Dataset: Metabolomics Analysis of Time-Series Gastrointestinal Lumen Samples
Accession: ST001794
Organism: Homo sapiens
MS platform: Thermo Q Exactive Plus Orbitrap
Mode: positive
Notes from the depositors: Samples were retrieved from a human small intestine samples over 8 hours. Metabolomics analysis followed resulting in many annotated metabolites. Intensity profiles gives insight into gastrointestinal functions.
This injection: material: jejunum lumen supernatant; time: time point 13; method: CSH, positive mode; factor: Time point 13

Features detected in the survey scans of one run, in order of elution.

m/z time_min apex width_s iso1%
321.2608 11.23 1.3e5 4 -
140.9979 11.23 1.3e5 14 -
450.3427 11.23 1.2e5 6 -
381.3000 11.23 1.2e5 4 -
803.5467 11.24 2.3e5 8 51
215.1058 11.24 1.3e5 14 -
252.0468 11.25 1.9e5 8 -
857.7605 11.25 1.9e5 4 -
852.8048 11.25 1.9e5 3 60
858.7624 11.25 1.7e5 3 -
334.2365 11.25 1.7e5 5 -
170.1181 11.25 1.2e5 14 -
214.1096 11.26 3.3e5 12 -
844.8021 11.26 1.2e5 3 -
478.8454 11.26 1.6e5 5 -
210.0592 11.26 1.6e5 4 -
312.2546 11.26 1.2e5 5 -
217.1056 11.27 2.4e5 7 -
158.0200 11.27 1.5e5 14 -
214.0644 11.27 1.4e5 9 -
142.0044 11.28 4.0e5 17 -
180.1602 11.28 1.2e5 10 -
159.0272 11.29 1.6e5 35 -
214.1505 11.29 6.3e5 4 -
178.1345 11.29 1.5e5 11 -
214.1132 11.30 1.8e5 5 -
691.5817 11.31 1.3e5 3 -
342.8701 11.31 1.2e5 6 -
995.8954 11.31 1.2e5 4 -
1328.2266 11.32 5.2e5 5 124
670.6525 11.33 2.4e5 4 -
281.2681 11.33 1.9e5 6 -
1323.2692 11.33 1.2e5 4 94
676.6117 11.34 2.0e5 5 -
278.2493 11.34 1.2e5 7 -
698.6837 11.35 1.5e5 3 -
671.6559 11.35 1.4e5 2 -
304.1792 11.35 1.2e5 5 -
675.6080 11.36 3.5e5 6 -
548.4697 11.36 1.5e5 4 -
